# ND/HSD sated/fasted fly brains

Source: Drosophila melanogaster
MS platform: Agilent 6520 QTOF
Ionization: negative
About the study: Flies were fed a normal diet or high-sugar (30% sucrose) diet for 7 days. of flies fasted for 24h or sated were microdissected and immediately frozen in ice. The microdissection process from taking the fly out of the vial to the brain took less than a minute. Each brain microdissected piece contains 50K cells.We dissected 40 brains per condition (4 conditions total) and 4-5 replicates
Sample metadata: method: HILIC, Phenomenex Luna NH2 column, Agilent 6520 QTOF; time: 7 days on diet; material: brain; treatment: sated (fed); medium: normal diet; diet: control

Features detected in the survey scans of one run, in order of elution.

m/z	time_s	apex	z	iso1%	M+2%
293.176	113	7.6e2	-	-	-
613.534	113	7.0e2	-	-	-
598.509	114	2.1e3	-	-	-
277.224	114	1.1e3	-	-	-
770.570	114	9.1e2	-	-	-
165.024	114	8.7e2	-	-	-
567.535	114	7.5e2	-	-	-
609.554	114	7.0e2	-	-	-
176.982	115	1.3e3	-	-	-
122.967	115	1.2e3	-	-	-
654.585	115	1.2e3	-	-	-
286.911	115	8.9e2	-	-	-
424.336	116	1.2e3	-	-	-
389.275	116	9.1e2	-	-	-
204.913	116	8.4e2	-	-	-
576.488	116	8.2e2	-	-	-
275.103	116	6.8e2	-	-	-
653.585	117	1.0e3	-	-	-
637.589	117	7.4e2	-	-	-
766.522	118	1.2e3	-	-	-
524.276	118	8.8e2	-	-	-
700.505	119	1.3e3	-	-	-
129.093	119	8.4e2	-	-	-
826.543	119	6.6e2	-	-	-
598.517	120	2.0e3	-	-	-
324.228	120	1.0e3	-	-	-
690.554	120	8.8e2	-	-	-
316.243	120	6.5e2	-	-	-
368.326	121	1.6e3	-	-	-
176.928	121	9.2e2	-	-	-
703.539	121	8.0e2	-	-	-
724.501	122	8.8e2	-	-	-
315.260	122	6.9e2	-	-	-
156.950	123	1.3e3	-	-	-
423.158	123	8.2e2	-	-	-
256.237	123	7.8e2	-	-	-
588.484	123	7.2e2	-	-	-
598.511	124	1.8e3	-	-	-
830.595	124	1.0e3	1	60	-
225.182	124	9.4e2	-	-	-
699.299	124	8.4e2	-	-	-
429.343	124	7.9e2	-	-	-
529.457	124	7.3e2	-	-	-
357.334	125	2.1e3	-	-	-
415.303	125	1.8e3	-	-	-
428.352	125	1.6e3	-	-	-
758.573	125	1.3e3	-	-	-
711.304	125	1.3e3	1	38	-
171.135	125	1.1e3	-	-	-
543.454	125	1.1e3	-	-	-
757.569	125	1.0e3	-	-	-
576.494	125	9.2e2	-	-	-
762.535	125	8.3e2	-	-	-
784.577	125	7.8e2	-	-	-
655.586	125	7.6e2	-	-	-
409.215	125	7.4e2	-	-	-
827.598	125	7.3e2	-	-	-
249.033	125	7.2e2	-	-	-
586.353	125	6.9e2	-	-	-
770.561	125	6.7e2	-	-	-
334.311	126	1.9e3	-	-	-
698.478	126	1.6e3	-	-	-
832.584	126	1.4e3	1	53	70
508.476	126	1.3e3	-	-	-
370.263	126	1.3e3	-	-	-
700.498	126	1.3e3	-	-	-
806.568	126	1.0e3	-	-	-
208.934	126	1.0e3	-	-	-
731.561	126	9.8e2	-	-	-
823.588	126	9.1e2	-	-	-
507.487	126	8.6e2	-	-	-
549.533	126	7.6e2	-	-	-
410.326	126	6.9e2	-	-	-
586.505	126	6.9e2	-	-	-
856.568	126	6.5e2	-	-	-
201.125	126	6.5e2	-	-	-
562.514	127	1.6e3	-	-	-
604.523	127	1.4e3	-	-	-
348.323	127	1.1e3	-	-	-
725.511	127	1.1e3	-	-	-
321.215	127	1.0e3	-	-	-
355.166	127	9.8e2	-	-	-
313.254	127	9.8e2	-	-	-
134.972	127	9.4e2	-	-	-
398.331	127	8.3e2	-	-	-
732.530	127	8.1e2	-	-	-
225.185	127	8.0e2	-	-	-
351.311	127	7.4e2	-	-	-
208.072	127	7.2e2	-	-	-
630.555	128	2.1e3	-	-	-
199.166	128	1.9e3	-	-	-
330.225	128	1.6e3	-	-	-
758.565	128	1.5e3	1	55	-
673.478	128	1.3e3	-	-	-
411.272	128	1.3e3	-	-	-
780.540	128	9.2e2	-	-	-
577.563	128	7.8e2	-	-	-
552.323	128	6.8e2	-	-	-
364.356	129	1.8e3	1	34	-
368.326	129	1.7e3	-	-	-
